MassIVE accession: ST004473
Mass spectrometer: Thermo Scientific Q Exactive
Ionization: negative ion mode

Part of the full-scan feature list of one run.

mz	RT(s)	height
125.900	671	3.8e5
185.172	671	4.8e5
245.244	671	2.4e5
184.995	672	1.6e6
92.006	672	3.7e5
304.061	672	2.5e5
119.026	672	2.5e5
198.061	672	1.2e6
244.976	672	7.8e5
220.949	672	4.8e5
191.020	672	4.1e5
247.948	672	2.7e5
118.000	672	2.3e5
252.074	672	5.2e5
101.024	672	5.1e5
185.157	673	1.6e6
91.031	673	9.6e5
75.009	673	9.2e5
389.121	673	7.1e5
92.063	673	3.9e5
116.973	673	3.4e5
116.112	673	3.1e5
195.137	673	2.4e5
75.000	673	6.4e5
115.076	673	5.5e5
101.061	673	4.6e5
187.061	673	2.3e5
185.155	674	1.5e6
125.900	674	4.0e5
253.067	674	2.7e5
119.026	674	2.7e5
459.136	674	2.4e5
437.154	674	1.0e6
273.053	674	4.5e5
244.950	674	2.6e5
207.081	674	2.5e5
184.980	674	5.3e5
223.056	674	5.2e5
289.050	674	2.3e5
128.072	675	4.0e5
118.082	675	2.7e5
74.044	675	2.4e5
73.020	675	5.0e5
202.072	675	4.3e5
165.040	675	9.0e5
199.065	675	2.7e5
249.069	675	2.2e5
143.024	676	1.2e6
75.009	676	8.8e5
392.150	676	2.9e5
116.033	676	2.3e5
86.000	676	9.0e5
92.063	676	4.2e5
125.900	676	3.9e5
316.171	676	3.0e5
247.082	676	2.8e5
185.172	676	5.3e5
117.929	676	2.3e5
126.905	677	4.3e5
158.939	677	2.6e5
194.963	677	2.3e5
91.031	677	9.5e5
185.158	677	1.6e6
190.064	678	2.3e5
245.217	678	6.4e5
116.973	678	3.3e5
100.031	679	1.2e6
122.045	679	7.8e5
244.971	679	4.7e5
233.103	679	2.4e5
211.073	679	4.6e5
205.051	679	4.0e5
75.000	679	7.7e5
75.009	679	9.0e5
156.027	679	6.3e5
179.056	680	1.0e6
104.035	680	5.1e5
453.163	680	4.5e5
125.900	680	3.8e5
73.029	680	1.7e6
166.062	680	1.2e6
91.031	680	1.1e6
148.052	680	7.0e5
250.076	680	5.6e5
101.024	680	5.3e5
381.150	680	3.9e5
207.058	680	3.3e5
369.153	680	3.6e5
131.044	681	6.1e5
75.000	681	7.4e5
189.077	681	2.8e5
117.038	681	1.3e6
186.080	681	3.2e5
74.003	681	2.6e5
365.139	681	2.4e5
372.164	681	2.2e5
244.975	682	9.0e5
87.009	682	6.5e5
245.216	682	6.4e5
116.973	682	3.7e5
245.220	682	9.0e5
221.158	682	5.1e5
103.022	682	2.8e5
245.247	682	2.4e5
193.035	682	1.6e6
309.132	682	2.5e5
76.039	682	2.5e5
183.070	683	1.1e6
86.000	683	8.3e5
122.045	683	8.1e5
73.020	683	5.6e5
87.027	683	3.8e5
174.038	683	2.5e5
77.015	683	2.2e5
267.079	683	1.3e6
231.082	683	6.6e5
247.944	683	2.6e5
185.173	684	5.5e5
373.164	684	4.9e5
245.243	684	2.7e5
184.998	684	1.6e6
565.229	684	1.5e6
393.142	684	4.7e5
326.097	684	2.5e5
118.001	684	2.4e5
247.102	684	1.4e6
431.181	684	8.8e5
184.979	684	5.4e5
243.091	684	3.3e5
244.949	684	2.6e5
116.112	684	2.1e5
134.895	685	1.5e6
116.973	685	4.7e5
136.892	685	4.4e5
215.033	685	4.1e5
225.054	685	2.8e5
102.046	685	2.4e5
222.943	685	2.3e5
100.031	685	1.1e6
105.989	685	9.0e5
73.020	685	5.8e5
131.044	685	6.7e5
118.023	686	1.0e6
75.000	686	7.3e5
125.900	686	4.6e5
106.041	686	2.4e5
184.995	686	1.8e6
131.044	686	6.4e5
184.982	686	5.4e5
92.006	686	4.4e5
74.004	686	2.7e5
118.000	686	2.7e5
231.098	686	2.6e5
77.015	687	2.2e5
135.048	687	2.2e5
378.141	687	1.2e6
185.157	687	1.7e6
239.077	687	5.5e5
221.158	687	5.2e5
232.083	687	3.4e5
248.196	687	2.9e5
118.082	687	2.6e5
119.017	688	8.6e5
244.972	688	6.6e5
377.147	688	5.4e5
185.172	688	5.1e5
247.944	688	2.4e5
101.024	688	5.3e5
373.126	688	2.1e5
119.026	688	1.3e6
123.902	688	1.2e6
86.000	688	1.0e6
91.031	688	9.7e5
116.979	688	2.3e5
256.083	688	2.2e5
75.009	688	8.8e5
212.093	688	6.1e5
184.980	689	5.0e5
126.905	689	4.4e5
73.020	689	5.0e5
116.973	689	3.2e5
119.017	690	7.7e5
129.019	690	4.6e5
100.031	690	1.0e6
117.075	690	6.0e5
185.171	690	4.7e5
244.976	690	7.6e5
564.229	690	5.7e5
103.040	690	2.9e5
247.949	690	2.7e5
275.114	691	5.8e5
288.109	691	3.9e5
91.031	691	9.2e5
131.035	691	4.0e5
149.037	691	2.2e5
179.038	692	7.6e5
92.063	692	3.4e5
185.157	692	1.4e6
245.220	692	7.0e5
248.197	692	2.8e5
118.082	692	2.2e5
221.159	692	3.7e5
183.061	692	2.5e5
184.994	693	8.6e5
106.041	693	4.0e5
244.972	693	3.9e5
220.946	693	2.9e5
91.031	693	8.0e5
185.173	693	3.9e5
125.900	693	4.9e5
131.035	693	4.2e5
117.075	694	5.9e5
148.044	694	3.8e5
184.982	694	3.3e5
103.040	695	3.1e5
304.061	696	9.4e5
179.038	696	7.3e5
185.155	697	7.3e5
221.156	697	2.2e5
114.056	697	2.5e5
247.947	697	2.2e5
148.044	698	3.6e5
106.041	698	4.1e5
103.040	698	2.7e5
140.964	699	2.2e5
285.002	699	4.4e5
308.099	699	2.4e5
141.070	699	2.3e5
156.030	700	2.3e5
205.072	701	5.9e5
183.013	701	4.0e5
247.082	701	2.6e5
184.998	701	3.6e5
106.041	702	3.4e5
191.056	703	2.8e5
185.157	703	2.9e5
141.071	704	2.2e5
140.965	705	2.2e5
359.125	706	2.3e5
140.963	710	2.3e5
784.151	710	5.8e5
261.098	710	2.2e5
135.021	711	3.1e5
232.083	711	3.1e5
391.572	711	2.5e5
141.071	711	2.3e5
135.021	713	3.5e5
140.963	713	2.3e5
189.041	713	5.1e5
288.109	713	2.7e5
179.038	714	8.1e5
114.936	717	8.9e5
106.041	717	3.6e5
296.942	718	8.1e5
100.986	718	2.2e5
152.002	718	5.7e5
103.040	718	2.4e5
114.936	720	9.1e5
114.936	722	9.9e5
119.017	723	9.1e5
98.967	723	3.4e5
115.077	724	5.1e5
114.936	725	1.0e6
179.038	725	7.9e5
141.070	725	2.2e5
114.936	726	1.1e6
205.072	726	7.1e5
106.041	727	4.2e5
114.936	729	1.1e6
179.038	731	8.0e5
296.952	731	1.4e6
235.954	731	3.0e5
181.010	732	4.2e5
114.936	732	1.2e6
298.948	733	6.7e5
140.963	733	2.3e5
320.092	734	1.7e6
141.071	734	2.2e5
177.040	734	3.6e5
106.041	735	4.5e5
347.103	735	3.5e5
132.967	736	2.5e5
99.006	737	1.8e6
118.014	738	3.1e5
148.053	740	1.1e6
118.014	740	3.0e5
112.937	741	1.7e6
199.056	741	5.8e5
116.935	742	8.2e5
262.093	742	3.5e5
118.014	742	3.6e5
141.071	743	2.2e5
114.936	744	1.8e6
127.897	747	5.5e5
118.092	749	3.9e5
114.936	751	1.2e6
74.025	752	9.5e5
114.936	753	1.2e6
118.011	753	3.5e5
133.064	753	3.5e5
118.010	753	5.0e5
132.965	753	3.5e5
305.905	753	2.2e5
179.038	754	8.3e5
304.135	754	2.5e5
118.092	754	5.6e5
133.062	754	3.5e5
146.102	754	2.2e5
118.011	756	5.1e5
132.966	756	3.0e5
106.041	756	7.7e5
202.033	756	2.5e5
259.091	756	2.6e5
305.910	757	2.3e5
158.043	757	4.3e5
133.063	757	3.8e5
306.247	757	3.0e5
146.102	757	2.8e5
200.054	758	1.3e6
74.025	758	1.2e6
294.013	759	2.3e5
72.009	760	6.0e5
132.965	760	3.9e5
145.989	760	3.2e5
88.040	760	6.2e5
74.025	761	1.2e6
118.011	761	6.1e5
118.092	762	6.1e5
146.103	762	5.0e5
119.017	762	7.9e5
231.024	762	3.5e5
117.010	762	2.7e5
118.009	762	5.2e5
91.050	763	3.5e5
118.091	763	5.3e5
103.059	764	3.8e5
315.081	764	3.4e5
209.042	764	2.4e5
189.041	765	7.5e5
228.049	765	6.4e5
245.971	765	2.4e5
287.086	765	2.3e5
168.028	765	1.2e6
305.908	765	3.5e5
175.036	765	5.2e5
144.067	765	4.6e5
135.019	765	3.4e5
475.112	765	2.9e5
131.045	765	2.7e5
130.042	766	5.9e5
71.014	766	2.5e5
100.040	766	2.3e5
179.038	766	7.8e5
104.063	766	6.4e5
105.066	766	2.8e5
403.556	767	1.7e6
613.161	767	5.1e5
193.065	767	2.6e5
133.063	767	4.5e5
635.143	767	3.2e5
329.062	767	2.4e5
808.119	767	2.2e5
145.989	767	6.1e5
164.039	768	1.5e6
279.035	768	2.8e5
137.028	768	2.2e5
118.014	769	5.1e5
133.062	769	3.8e5
225.004	770	8.9e5
132.965	770	4.6e5
140.964	771	2.3e5
116.007	771	2.1e5
132.966	771	4.3e5
146.966	772	4.3e5
132.900	772	2.9e5
173.057	772	6.5e5
306.250	773	2.8e5
440.133	773	1.6e6
133.063	773	4.4e5
406.002	773	2.7e5
141.071	773	2.3e5
304.061	774	8.7e5
312.937	774	2.8e5
426.026	774	2.2e5
383.052	775	3.0e5
367.057	775	2.5e5
132.965	775	4.3e5
217.072	775	3.9e5
239.998	775	3.4e5
299.025	775	3.1e5
140.963	775	2.3e5
236.988	776	1.3e6
382.551	776	1.3e6
305.045	776	5.3e5
235.992	776	3.6e5
563.124	776	3.2e5
328.080	776	2.2e5
87.009	777	8.4e5
133.064	777	3.9e5
118.093	777	2.7e5
